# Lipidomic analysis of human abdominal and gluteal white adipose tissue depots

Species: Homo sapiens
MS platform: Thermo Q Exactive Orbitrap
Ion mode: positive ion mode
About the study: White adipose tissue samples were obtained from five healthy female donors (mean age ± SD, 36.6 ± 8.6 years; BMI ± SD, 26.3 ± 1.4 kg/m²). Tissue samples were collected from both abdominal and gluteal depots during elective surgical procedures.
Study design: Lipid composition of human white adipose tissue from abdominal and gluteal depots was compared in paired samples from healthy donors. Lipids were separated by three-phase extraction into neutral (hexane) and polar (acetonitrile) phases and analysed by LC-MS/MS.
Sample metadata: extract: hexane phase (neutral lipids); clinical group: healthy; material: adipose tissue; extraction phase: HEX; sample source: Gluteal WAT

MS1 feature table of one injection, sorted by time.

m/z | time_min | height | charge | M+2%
429.2617 | 3.96 | 7.4e4 | - | -
453.3435 | 3.96 | 7.1e4 | - | -
590.4278 | 3.96 | 6.0e4 | - | -
256.2640 | 4.01 | 2.3e5 | - | -
298.3473 | 4.01 | 2.0e5 | - | -
584.4737 | 4.01 | 1.4e5 | - | -
262.8884 | 4.01 | 9.9e4 | - | -
476.3075 | 4.01 | 8.6e4 | - | -
300.2902 | 4.05 | 4.8e5 | - | -
339.2523 | 4.05 | 8.9e4 | - | -
558.4194 | 4.05 | 7.2e4 | - | -
374.0636 | 4.05 | 6.0e4 | - | -
504.3210 | 4.05 | 5.8e4 | - | -
337.2741 | 4.09 | 7.5e4 | - | -
582.2082 | 4.09 | 7.3e4 | - | -
275.2009 | 4.09 | 6.4e4 | - | -
513.0956 | 4.09 | 5.6e4 | - | -
518.3701 | 4.14 | 2.5e5 | - | -
497.4251 | 4.14 | 8.9e4 | - | -
733.5195 | 4.14 | 8.5e4 | - | -
384.2081 | 4.18 | 8.8e5 | - | -
358.3685 | 4.18 | 5.8e5 | 1 | -
399.1787 | 4.18 | 5.8e5 | - | -
430.3900 | 4.18 | 2.0e5 | - | -
554.1771 | 4.23 | 6.2e5 | 1 | 32
371.1018 | 4.23 | 2.0e5 | - | -
369.3845 | 4.23 | 6.4e4 | - | -
358.1510 | 4.23 | 5.9e4 | - | -
667.4797 | 4.27 | 2.2e5 | 2 | -
689.4931 | 4.27 | 1.9e5 | 2 | -
712.0079 | 4.27 | 1.1e5 | - | -
338.3423 | 4.27 | 5.6e4 | - | -
369.8882 | 4.27 | 5.3e4 | - | -
452.3955 | 4.32 | 3.8e5 | 1 | -
315.2728 | 4.32 | 6.5e4 | - | -
385.2106 | 4.36 | 1.4e5 | - | -
640.5158 | 4.36 | 6.6e4 | - | -
452.3382 | 4.36 | 5.5e4 | - | -
392.2655 | 4.40 | 2.4e5 | - | -
346.8808 | 4.40 | 1.0e5 | - | -
385.3793 | 4.40 | 6.6e4 | - | -
385.2753 | 4.40 | 6.2e4 | - | -
425.3670 | 4.40 | 5.9e4 | - | -
408.3692 | 4.45 | 4.4e5 | 1 | -
504.3243 | 4.45 | 4.2e5 | - | -
393.2904 | 4.45 | 1.7e5 | - | -
711.5060 | 4.45 | 1.2e5 | - | -
391.3422 | 4.45 | 1.1e5 | - | -
282.2796 | 4.45 | 1.1e5 | - | -
862.7513 | 4.45 | 7.6e4 | - | -
865.7692 | 4.45 | 6.5e4 | - | -
601.4405 | 4.49 | 4.3e5 | 2 | -
623.4538 | 4.49 | 3.7e5 | 2 | -
270.2796 | 4.49 | 1.6e5 | - | -
408.2863 | 4.49 | 8.2e4 | - | -
836.0891 | 4.49 | 7.8e4 | - | -
364.3427 | 4.54 | 4.8e5 | - | -
579.4277 | 4.54 | 4.2e5 | 2 | -
645.4669 | 4.54 | 3.2e5 | 2 | -
363.2933 | 4.54 | 2.7e5 | 1 | -
347.3162 | 4.54 | 2.4e5 | - | -
792.5650 | 4.54 | 1.0e5 | - | -
415.1064 | 4.54 | 6.6e4 | - | -
603.5355 | 4.54 | 5.7e4 | - | -
557.4142 | 4.58 | 4.1e5 | 2 | -
447.3487 | 4.58 | 1.7e5 | - | -
876.6635 | 4.58 | 1.3e5 | - | -
577.7454 | 4.58 | 1.2e5 | 3 | -
414.1835 | 4.58 | 1.2e5 | - | -
563.7390 | 4.58 | 8.9e4 | - | -
534.3864 | 4.58 | 8.6e4 | - | -
768.6348 | 4.58 | 5.8e4 | - | -
563.0699 | 4.63 | 1.6e5 | - | -
408.3094 | 4.63 | 1.5e5 | - | -
705.0137 | 4.63 | 1.3e5 | - | -
301.2935 | 4.63 | 1.0e5 | - | -
624.4586 | 4.63 | 7.5e4 | - | -
833.6401 | 4.63 | 6.7e4 | - | -
542.4071 | 4.63 | 6.4e4 | - | -
535.4015 | 4.67 | 4.0e5 | 2 | -
533.7192 | 4.67 | 1.7e5 | - | -
513.3884 | 4.72 | 3.2e5 | 2 | -
303.2899 | 4.72 | 2.9e5 | - | -
325.2719 | 4.72 | 1.5e5 | - | -
320.3163 | 4.72 | 1.4e5 | - | -
549.0633 | 4.72 | 7.4e4 | - | -
491.3754 | 4.76 | 3.1e5 | 2 | -
504.3687 | 4.76 | 1.4e5 | - | -
476.3595 | 4.76 | 9.0e4 | - | -
519.7128 | 4.76 | 8.7e4 | - | -
352.2464 | 4.81 | 2.2e5 | - | -
519.0438 | 4.81 | 2.0e5 | - | -
469.8635 | 4.81 | 1.1e5 | - | -
385.2352 | 4.81 | 1.0e5 | - | -
305.9126 | 4.85 | 1.5e5 | - | -
356.2788 | 4.85 | 1.1e5 | - | -
920.6888 | 4.85 | 9.1e4 | - | -
592.4202 | 4.85 | 8.7e4 | - | -
372.1667 | 4.85 | 7.2e4 | - | -
385.8735 | 4.85 | 6.6e4 | - | -
